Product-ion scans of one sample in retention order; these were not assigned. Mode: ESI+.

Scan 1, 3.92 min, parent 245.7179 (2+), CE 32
strong (>30%): 74.060 84.044 129.102 240.134
medium (5-30%): 56.050 58.066 84.081 86.097 147.114 222.123 236.643 258.142 260.197 371.231 389.238
weak (<5%): 102.055 130.106 140.071 185.092 203.104 243.171 372.230

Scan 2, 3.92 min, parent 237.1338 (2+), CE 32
strong (>30%): 56.050 84.044 84.081 129.102 240.134
medium (5-30%): 58.065 74.060 86.096 130.106 185.091 206.116 222.124 258.146 260.197 371.228
weak (<5%): 102.055 155.082 167.082 241.136 243.172 372.225 389.239

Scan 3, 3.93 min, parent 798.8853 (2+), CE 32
strong (>30%): 187.144 691.820 692.316 798.885
medium (5-30%): 110.071 129.102 157.098 185.092 215.138 216.098 295.140 590.273 625.792 626.291 683.307 683.805 684.338 692.808 732.860 790.373 790.872 1382.638

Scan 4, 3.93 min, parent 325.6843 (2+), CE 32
strong (>30%): 70.065 84.044 110.071 126.055 129.103 187.108
medium (5-30%): 60.045 72.081 84.081 86.096 102.055 130.050 147.076 152.144 234.108 240.136 308.198 325.684 367.208 395.203 402.219 445.738

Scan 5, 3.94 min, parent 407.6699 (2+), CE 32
strong (>30%): 70.065 116.071
medium (5-30%): 84.044 87.055 88.040 102.055 112.087 113.071 114.055 140.034 157.061 185.056 195.079 196.059 255.110 272.134 355.640 356.146 386.213 501.242 596.202 656.266

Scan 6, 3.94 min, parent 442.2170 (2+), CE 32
strong (>30%): 72.081 110.071 156.077 335.169 442.217
medium (5-30%): 187.108 215.103 239.151 335.671 486.265 514.260
weak (<5%): 70.065 169.097 249.098 267.109 312.167 392.685 419.217 433.210 532.273 728.358 784.362

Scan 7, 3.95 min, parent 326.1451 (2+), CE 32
strong (>30%): 70.065 74.060 84.044 86.096 203.103 210.112 308.663 317.668
medium (5-30%): 56.050 84.081 102.055 110.072 132.102 140.070 185.092 187.107 231.097 255.134 366.166 386.228 404.237 533.281

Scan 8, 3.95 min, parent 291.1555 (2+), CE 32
strong (>30%): 70.065 110.071 176.066 187.108 218.866 251.150
medium (5-30%): 60.045 84.044 84.081 85.029 86.097 99.055 117.066 127.039 145.062 156.078 173.129 234.124 260.992 262.643 345.680 437.251

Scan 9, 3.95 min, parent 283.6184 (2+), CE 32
strong (>30%): 193.072 301.060
medium (5-30%): 70.065 84.044 86.096 110.072 136.075 151.080 194.075 213.583 222.589 244.602 245.594 247.084 260.806 261.138 265.096 266.111 267.605 268.979 286.010 302.059

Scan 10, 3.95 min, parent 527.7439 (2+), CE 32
strong (>30%): 86.096 110.071 471.202 527.745
medium (5-30%): 84.044 84.080 101.071 105.066 129.102 156.077 157.098 183.149 185.092 187.144 216.097 225.098 243.108 390.211 462.197 471.700 484.209 844.362

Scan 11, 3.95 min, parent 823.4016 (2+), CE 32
strong (>30%): 129.102 801.398 801.899 823.391
medium (5-30%): 120.081 203.119 216.135 720.363 792.396 802.405
weak (<5%): 212.103 231.115 240.136 291.168 359.170 378.194 602.291 720.874 748.879 792.889 793.393 814.407

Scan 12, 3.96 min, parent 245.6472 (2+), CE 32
strong (>30%): 74.060 84.045 129.102 240.133
medium (5-30%): 56.050 66.465 84.081 86.097 147.115 222.126 236.644 240.084 258.144 258.606 260.199 302.778 358.883 371.229 389.235

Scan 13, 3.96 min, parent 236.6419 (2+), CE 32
strong (>30%): 56.050 84.044 84.081 129.102 240.134
medium (5-30%): 58.065 74.060 86.096 155.081 204.964 206.115 207.069 222.122 223.064 258.146 260.196 371.230 389.235
weak (<5%): 102.055 185.093 241.134 243.169

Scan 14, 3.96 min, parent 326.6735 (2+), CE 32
strong (>30%): 74.060 84.044 203.103 210.112 308.663 317.669
medium (5-30%): 56.050 84.081 86.096 102.055 132.102 140.071 168.066 185.092 231.097 241.157 255.134 318.169 326.672 366.166 404.240 533.285

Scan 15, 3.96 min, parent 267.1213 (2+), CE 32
strong (>30%): 72.081 88.039 110.071 119.049 120.081 134.045 136.076 301.130
medium (5-30%): 84.045 91.054 116.034 147.044 166.061 209.140 228.115 237.134 256.108 273.135 284.103 302.131 370.173 400.199

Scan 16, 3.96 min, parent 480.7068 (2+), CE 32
strong (>30%): 110.071 136.076 450.199 450.699 458.712 459.212
medium (5-30%): 84.045 84.081 110.097 127.087 128.071 129.102 167.093 195.086 239.102 256.129 276.156 302.171 330.160 385.678 449.709 633.298

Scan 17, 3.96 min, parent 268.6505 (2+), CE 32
strong (>30%): 84.045 86.096 110.071 156.027 189.106 203.103 268.651
medium (5-30%): 56.050 70.066 74.060 112.087 120.079 121.082 122.095 132.102 225.131 240.141 286.144 287.176 295.155 351.699 405.199

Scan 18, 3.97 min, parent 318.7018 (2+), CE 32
strong (>30%): 84.081 110.071 287.186 318.702
medium (5-30%): 85.029 105.070 130.087 156.077 256.185 264.184 265.192 273.189 278.180 287.689 295.698 296.193 309.698 334.237 352.248 481.328
weak (<5%): 205.082 286.694

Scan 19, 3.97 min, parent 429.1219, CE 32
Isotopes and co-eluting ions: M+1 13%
strong (>30%): 429.122
medium (5-30%): 411.111
weak (<5%): 217.050 235.060 393.100

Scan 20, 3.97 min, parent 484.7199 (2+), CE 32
strong (>30%): 70.065 136.076 403.188 484.719 708.316
medium (5-30%): 84.045 84.081 91.054 110.071 119.048 129.102 147.046 148.061 157.097 233.129 261.122 403.690 475.715 476.210 621.281 709.329 805.365

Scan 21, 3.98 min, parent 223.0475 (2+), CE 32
strong (>30%): 225.043
medium (5-30%): 120.081 134.977 159.047 205.037 207.032 209.012 214.042 227.022
weak (<5%): 125.972 135.010 143.982 153.984 156.000 162.990 184.013 193.019 196.031 205.537 214.543 233.016 251.025

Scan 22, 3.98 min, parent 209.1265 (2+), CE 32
strong (>30%): 69.070 70.065 84.044 86.096 154.608 177.611 240.146 266.161 288.202
medium (5-30%): 112.087 121.068 130.050 132.102 133.585 149.579 155.110 175.119 176.984 178.113 181.097 200.613 286.152

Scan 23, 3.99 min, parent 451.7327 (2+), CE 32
strong (>30%): 86.096 110.071 129.103 221.021 239.031 359.009 370.707 391.711 415.036 433.047 433.725
medium (5-30%): 84.044 84.081 87.055 152.082 371.208 382.708 392.214 409.709 410.210 424.710 434.222

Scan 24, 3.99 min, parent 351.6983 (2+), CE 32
strong (>30%): 295.157 351.698
medium (5-30%): 70.065 84.045 86.097 102.055 110.072 112.087 129.102 166.114 175.119 222.657 230.635 286.151 286.643 287.179 295.656 313.168 342.695 343.187
weak (<5%): 84.081 115.087

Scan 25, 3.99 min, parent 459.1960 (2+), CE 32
strong (>30%): 72.081 84.044 84.081 102.055 129.102 185.092 229.082 240.135 262.140
medium (5-30%): 101.071 134.045 136.076 145.061 213.087 239.151 257.077 328.114 373.174 385.135 390.198 546.288 661.316

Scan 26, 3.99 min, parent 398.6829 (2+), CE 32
strong (>30%): 266.107
medium (5-30%): 84.045 84.081 86.097 110.072 129.102 130.050 147.077 156.078 164.082 194.050 201.124 267.110 455.260
weak (<5%): 88.039 101.071 102.054 156.102 182.050 241.082 247.155 454.927

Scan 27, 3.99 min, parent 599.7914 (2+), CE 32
strong (>30%): 110.071 215.103 477.730 527.571 599.788 755.335 790.855 848.363
medium (5-30%): 84.045 129.102 136.074 169.097 187.107 216.105 253.093 565.916 592.939 640.308 697.818 790.364 791.349 848.861

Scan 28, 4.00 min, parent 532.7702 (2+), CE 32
strong (>30%): 187.144 532.771
medium (5-30%): 101.071 102.055 110.071 129.066 147.077 215.140 461.549 461.879 476.229 476.730 691.826 692.322
weak (<5%): 74.060 84.045 86.096 129.102 175.070 216.098 462.212 625.793

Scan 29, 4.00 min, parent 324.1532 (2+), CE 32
strong (>30%): 72.081 187.108 278.102 306.097 433.204
medium (5-30%): 70.065 84.044 88.040 102.055 110.072 112.087 120.081 127.086 129.102 130.066 136.076 142.087 148.061 157.108 161.092 415.192 434.207

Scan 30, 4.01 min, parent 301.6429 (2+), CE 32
strong (>30%): 70.065 84.045 86.096 102.055 110.071 120.081 130.050 142.086 146.082 239.149 283.049 285.030
medium (5-30%): 84.081 98.096 112.087 121.084 136.076 148.060 241.076 259.095 351.842 411.232

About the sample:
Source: Homo sapiens
Mass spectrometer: Thermo Q Exactive HF-X Orbitrap
Birth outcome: Not-live birth
Clinical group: low semen quality
Material: seminal plasma
Sample: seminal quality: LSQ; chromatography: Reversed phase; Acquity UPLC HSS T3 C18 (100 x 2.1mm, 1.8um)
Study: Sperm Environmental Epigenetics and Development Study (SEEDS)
